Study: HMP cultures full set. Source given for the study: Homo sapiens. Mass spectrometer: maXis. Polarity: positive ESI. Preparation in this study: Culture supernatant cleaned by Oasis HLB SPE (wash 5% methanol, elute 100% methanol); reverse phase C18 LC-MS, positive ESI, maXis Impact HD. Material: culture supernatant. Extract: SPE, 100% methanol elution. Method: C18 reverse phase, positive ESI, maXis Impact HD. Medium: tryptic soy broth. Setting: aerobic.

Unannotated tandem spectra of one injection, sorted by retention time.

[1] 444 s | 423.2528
+++, > 30 %: 174.9872, 189.0069, 191.0171, 377.2193, 395.2274, 397.2223. ++, 10–30 %: 85.0212, 92.9387, 94.0334, 95.0025, 109.0120, 130.9766, 134.9881, 148.9494, 149.0034, 154.9749, 155.0366, 157.0148, 157.0846, 167.0549, 176.9805, 178.9947, 181.0516, 185.0540, 197.0604, 267.0930, 359.2111, 361.2039, 375.2247, 378.2653, 381.3189, 392.7008, 396.2398, 400.2389, 421.3464, 423.2509.

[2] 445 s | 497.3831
+++, > 30 %: 497.3824. +, ≤ 10 %: 121.0077, 123.1121, 125.0123, 139.0204, 152.9951, 155.0168, 156.0118, 169.0769, 171.0119, 171.1274, 172.0048, 172.0203, 173.0079, 179.0618, 179.1380, 208.1785, 212.0379, 212.1343, 223.1161, 239.1124, 267.1254, 279.2332, 281.1007, 286.9734, 325.2220, 359.2958, 389.2339, 391.3053, 436.2548, 451.8229, 475.4002, 476.3936, 477.4112, 495.2684.

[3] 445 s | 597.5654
+++, > 30 %: 597.5657. +, ≤ 10 %: 81.0624, 83.0770, 87.0190, 93.0311, 95.0068, 101.0520, 109.0945, 117.0328, 117.0659, 122.0892, 131.0840, 132.0999, 135.0156, 194.9912, 197.0060, 198.9868, 210.9919, 214.9833, 227.2094, 231.0139, 232.9948, 241.2483, 247.0100, 267.1131, 277.9753, 305.1032, 310.3073, 313.2885, 314.3065, 351.3110, 421.2546, 431.1459, 434.9243, 577.5385, 578.5449.

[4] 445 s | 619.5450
+++, > 30 %: 619.5486. +, ≤ 10 %: 142.9782, 171.0121, 197.0375, 209.0855, 212.9185, 223.0898, 223.1260, 233.1484, 243.9374, 246.9231, 254.9286, 257.9051, 262.9608, 263.9482, 272.0109, 289.2581, 292.9343, 299.8459, 312.9343, 319.2374, 353.2883, 376.0974, 388.9611, 393.9899, 415.9721, 440.3116, 441.3815, 455.9836, 541.4122, 558.0226, 577.5375, 579.0554, 599.5629, 606.2291, 617.5192.

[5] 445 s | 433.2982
+++, > 30 %: 197.0079, 213.0051, 214.9850, 433.2969. ++, 10–30 %: 169.0307, 198.9882, 199.9880, 214.0050, 215.9860, 216.9999, 228.9996, 231.0152, 232.9938, 247.0104, 281.1011, 297.1063. +, ≤ 10 %: 136.9907, 171.0112, 178.9978, 183.0134, 196.9757, 200.9801, 207.1954, 232.0209, 233.0312, 241.1099, 247.2410, 248.0141, 249.0130, 267.0803, 267.1041, 285.0944, 301.0936, 349.2145, 431.2441, 431.3276.

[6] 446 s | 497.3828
+++, > 30 %: 497.3820. +, ≤ 10 %: 83.0761, 97.0209, 108.0844, 112.0028, 121.0048, 123.0569, 133.0405, 141.0132, 153.0005, 155.0157, 157.0081, 164.0767, 171.0097, 173.0232, 181.0886, 181.1068, 208.1375, 213.1657, 213.1870, 221.0991, 223.1206, 239.1081, 240.1159, 266.1134, 286.8996, 288.0053, 321.1979, 391.3033, 410.3602, 443.8018, 475.3979, 476.4089, 477.4097, 494.3486, 495.3805.

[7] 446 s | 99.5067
+++, > 30 %: 97.0034. ++, 10–30 %: 97.1422, 98.0012.

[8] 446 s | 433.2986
+++, > 30 %: 213.0061, 247.0132, 433.2993. ++, 10–30 %: 197.0091, 198.9877, 214.9835, 228.9994, 231.0172, 233.0053, 267.0937. +, ≤ 10 %: 80.0149, 97.0960, 155.0183, 156.9980, 169.0337, 178.9987, 180.9726, 182.9913, 194.9919, 196.9748, 199.9926, 200.0093, 205.0643, 215.0173, 216.9849, 217.0112, 230.9849, 233.0294, 248.0121, 248.2611, 281.1099, 282.1200, 283.0833, 297.1022, 351.1856, 431.2686.

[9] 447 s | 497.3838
+++, > 30 %: 497.3821. +, ≤ 10 %: 95.0104, 125.0166, 135.0430, 136.9918, 137.0088, 153.0000, 167.0573, 169.0432, 169.0875, 171.0127, 174.0940, 189.0236, 193.1535, 197.9257, 223.1192, 227.0155, 230.0045, 239.1128, 248.9889, 251.0461, 257.1226, 374.8641, 377.2781, 391.3140, 392.3026, 393.3066, 437.2227, 475.3965, 476.4059, 477.2774, 477.4062, 489.5214, 494.3736, 495.3935, 495.4459.

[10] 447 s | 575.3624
+++, > 30 %: 573.3798, 575.3643. +, ≤ 10 %: 83.0715, 120.0787, 137.0052, 146.9086, 165.0473, 169.0452, 196.9607, 203.0490, 226.8768, 228.9439, 233.1177, 234.9936, 244.8884, 245.1229, 252.9713, 255.0932, 257.1899, 259.0367, 283.0389, 292.8759, 295.8893, 325.1464, 336.9908, 337.8289, 410.7816, 463.4368, 482.1332, 505.4417, 505.4858, 529.4448, 535.2885, 543.0926, 551.1742, 555.5183.

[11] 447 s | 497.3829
+++, > 30 %: 497.3824. +, ≤ 10 %: 137.0017, 155.0156, 169.0928, 171.0114, 173.0130, 174.0902, 189.1113, 198.9900, 223.1128, 224.1262, 239.1081, 247.0127, 247.8471, 270.0990, 274.0842, 317.6956, 335.2757, 345.1406, 391.2958, 407.3050, 450.2357, 473.1931, 475.3929, 476.3978, 476.4358, 477.3921, 478.4021, 494.7776.

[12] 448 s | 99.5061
+++, > 30 %: 97.0022. ++, 10–30 %: 96.8320, 96.9839.

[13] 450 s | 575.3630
+++, > 30 %: 575.3647. ++, 10–30 %: 573.3802. +, ≤ 10 %: 95.0771, 140.0444, 167.0530, 171.9568, 173.0224, 192.9049, 203.9709, 216.9920, 228.9998, 229.1197, 235.9818, 236.9720, 246.9434, 248.9894, 262.2131, 274.8557, 275.0895, 289.8444, 291.8753, 292.8878, 298.9887, 302.0764, 308.9754, 312.2020, 314.0360, 332.3079, 359.0283, 381.1957, 383.8982, 472.2567, 490.1035, 537.3692, 572.4304, 573.4528.

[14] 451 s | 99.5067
+++, > 30 %: 97.0036. ++, 10–30 %: 87.9979, 96.0013, 98.0025.

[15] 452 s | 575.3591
+++, > 30 %: 573.3844, 575.3631. +, ≤ 10 %: 128.9954, 135.9639, 171.0076, 211.1287, 215.9849, 216.9707, 224.0944, 229.0053, 232.9796, 234.9732, 234.9932, 248.0130, 248.9806, 249.1174, 256.9799, 259.1639, 260.9650, 283.8415, 287.8674, 291.8405, 295.8944, 297.0936, 306.8676, 311.9093, 321.2304, 343.2651, 369.9817, 370.9461, 379.2068, 417.2350, 495.1221, 509.4421, 533.2427, 554.3646.

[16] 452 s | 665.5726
+++, > 30 %: 155.0161, 171.0106, 643.5870, 644.5916, 665.5696. ++, 10–30 %: 391.3067, 392.3120, 645.5904. +, ≤ 10 %: 137.0033, 139.0190, 152.9993, 156.0110, 156.9981, 157.0111, 172.0092, 173.0093, 173.1251, 197.0023, 239.0883, 337.3071, 360.0221, 394.2919, 646.5976.

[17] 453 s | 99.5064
+++, > 30 %: 97.0032, 98.0003. ++, 10–30 %: 97.4989.

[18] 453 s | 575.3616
+++, > 30 %: 573.3828, 575.3608. ++, 10–30 %: 291.8923, 533.2635. +, ≤ 10 %: 89.0539, 115.9610, 179.9097, 182.9294, 214.9610, 214.9858, 225.0272, 231.9857, 232.9842, 235.9900, 240.1111, 240.9345, 242.0041, 260.1283, 272.9501, 285.0659, 292.9070, 303.0773, 322.9754, 325.2902, 357.1047, 378.2735, 388.2267, 391.2787, 409.8324, 431.2881, 445.2378, 447.1975, 484.0765, 516.2960, 572.3192, 573.3075.

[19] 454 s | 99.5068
+++, > 30 %: 87.9976, 97.0026. ++, 10–30 %: 84.9365, 86.9954, 88.9965, 90.9410, 97.1122, 98.0051.

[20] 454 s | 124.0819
+++, > 30 %: 124.0806. +, ≤ 10 %: 95.0428, 106.0691, 107.0563, 116.9641, 122.0802.

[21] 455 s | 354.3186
+++, > 30 %: 95.0099, 313.2913, 331.3030. ++, 10–30 %: 75.0189, 76.9969, 79.0130, 93.0296, 117.0683, 131.0849, 147.0806, 149.0954, 314.2980, 332.3083, 349.3129, 354.3234. +, ≤ 10 %: 97.0258, 107.0458, 111.1136, 113.0210, 116.0515, 118.0663, 121.0628, 122.0661, 127.0821, 135.0806, 139.0737, 145.0997, 163.1142, 295.2788, 311.2754, 315.2986, 333.3040, 350.3176.

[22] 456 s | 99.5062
+++, > 30 %: 87.9982, 97.0029. ++, 10–30 %: 96.0021.

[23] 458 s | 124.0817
+++, > 30 %: 106.0705, 124.0813. ++, 10–30 %: 105.0307. +, ≤ 10 %: 115.9598.

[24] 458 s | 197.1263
+++, > 30 %: 197.1248. ++, 10–30 %: 154.0698. +, ≤ 10 %: 98.0531, 123.0862, 130.9967, 144.9789, 153.0660, 155.0796, 166.0601, 170.1607, 190.9727.

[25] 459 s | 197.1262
+++, > 30 %: 197.1263. ++, 10–30 %: 98.0539, 150.0487, 155.0700, 169.1229. +, ≤ 10 %: 101.0761, 131.0694, 141.1335, 151.1230.

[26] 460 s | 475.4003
+++, > 30 %: 155.0142, 171.0113, 391.3112, 475.4003. ++, 10–30 %: 137.0026, 153.0015, 172.0149, 197.0103, 223.1164, 257.1248, 433.2928, 473.2955. +, ≤ 10 %: 81.0675, 121.0086, 124.0313, 133.0843, 138.9821, 139.0208, 142.0782, 156.9882, 157.0154, 198.0089, 199.0014, 215.0988, 225.1171, 229.9973, 239.1119, 241.1130, 246.1335, 307.1215, 363.0706, 392.3078, 408.3107, 411.9822, 472.2745, 473.3894.

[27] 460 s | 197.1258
+++, > 30 %: 197.1270. ++, 10–30 %: 154.0687. +, ≤ 10 %: 80.9380, 98.0548, 113.0658, 121.0966, 130.0625, 141.1266, 169.1237, 179.0562, 180.0936.

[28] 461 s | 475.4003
+++, > 30 %: 155.0149, 171.0101, 473.2910, 475.3991. ++, 10–30 %: 152.9991, 156.0199, 157.0012, 172.0115, 223.1135, 239.1133, 391.3070, 392.3101, 433.2997. +, ≤ 10 %: 75.0196, 139.0171, 154.0033, 172.9838, 173.0107, 198.0070, 201.0748, 213.0114, 214.9854, 224.1231, 229.0152, 229.1477, 247.0048, 353.0940, 360.0508, 364.1787, 385.1204, 385.7830, 393.2864, 393.3182, 418.8108, 434.2939, 473.2390.

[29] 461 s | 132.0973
+++, > 30 %: 86.0896, 132.0974. ++, 10–30 %: 97.0032, 106.0092. +, ≤ 10 %: 87.0922, 88.0004, 107.0064, 111.0156, 115.9594, 120.0209, 123.0167.

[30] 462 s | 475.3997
+++, > 30 %: 171.0084, 223.1147, 391.3044, 473.2961, 475.4010. ++, 10–30 %: 137.0051, 172.0118, 224.1210, 239.1137, 392.3062, 433.3011. +, ≤ 10 %: 118.9936, 121.0104, 133.0849, 152.9950, 153.0148, 155.0139, 156.9988, 157.0191, 173.0092, 183.0225, 199.9949, 217.0004, 221.1012, 240.1051, 241.1112, 247.0190, 253.1049, 257.1212, 269.0620, 350.9840, 363.1841, 392.2700, 393.3130, 407.2953, 473.3511.

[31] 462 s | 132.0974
+++, > 30 %: 86.0889, 132.0981. ++, 10–30 %: 97.0023, 106.0089. +, ≤ 10 %: 87.0894, 107.0069, 109.0129, 113.9597, 116.9714, 120.0218.

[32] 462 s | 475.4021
+++, > 30 %: 171.0127, 475.4009. ++, 10–30 %: 153.0005, 155.0171, 172.0112, 223.1183, 239.1115, 391.2997, 473.2933. +, ≤ 10 %: 93.0281, 120.0617, 154.0036, 154.9800, 156.0146, 157.0119, 173.0074, 183.0956, 197.2225, 214.9879, 217.1113, 222.0237, 224.1220, 240.1165, 241.9521, 247.0072, 267.0912, 362.8512, 389.2854, 392.3108, 393.3031, 407.2924, 433.2974, 437.3448, 454.3801, 456.1342, 473.3964.

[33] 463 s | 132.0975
+++, > 30 %: 86.0889, 132.0968. ++, 10–30 %: 87.0917, 97.0034. +, ≤ 10 %: 87.9276, 88.9957, 90.0482, 106.0032, 109.0119, 115.0102, 118.0256, 121.0139.

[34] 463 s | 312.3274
+++, > 30 %: 312.3285. ++, 10–30 %: 88.0694, 102.0835, 269.2936, 270.2924. +, ≤ 10 %: 111.0908, 112.1131, 113.1298, 118.9754, 148.0435, 156.0753, 189.0047, 193.0633, 203.9930, 207.1998, 214.2166, 219.8741, 247.2390, 251.2044, 268.2964, 269.1661, 269.2649, 282.1607, 310.3061.

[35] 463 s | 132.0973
+++, > 30 %: 86.0895, 132.0973. ++, 10–30 %: 97.0031, 106.0100, 120.0189, 121.0193. +, ≤ 10 %: 87.9984, 98.0001, 100.0097, 107.0043, 109.0147, 110.0098, 112.0136, 118.0222.

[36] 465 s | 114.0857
+++, > 30 %: 114.0866. ++, 10–30 %: 108.0032, 109.0019. +, ≤ 10 %: 110.9481.

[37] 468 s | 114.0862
+++, > 30 %: 108.0076, 114.0864. ++, 10–30 %: 100.0003, 102.0025. +, ≤ 10 %: 89.9949, 90.9398, 95.0519, 98.9981, 108.9999.

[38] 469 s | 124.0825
+++, > 30 %: 124.0812. +, ≤ 10 %: 82.0560, 96.0454, 116.9635, 120.9548.

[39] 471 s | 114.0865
+++, > 30 %: 108.0051, 114.0866. ++, 10–30 %: 98.9993. +, ≤ 10 %: 74.9312, 92.9430, 111.0090.

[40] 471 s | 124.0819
+++, > 30 %: 124.0815. ++, 10–30 %: 83.0527. +, ≤ 10 %: 90.0447, 93.9491, 106.0730, 115.9651, 117.0978, 120.9674.
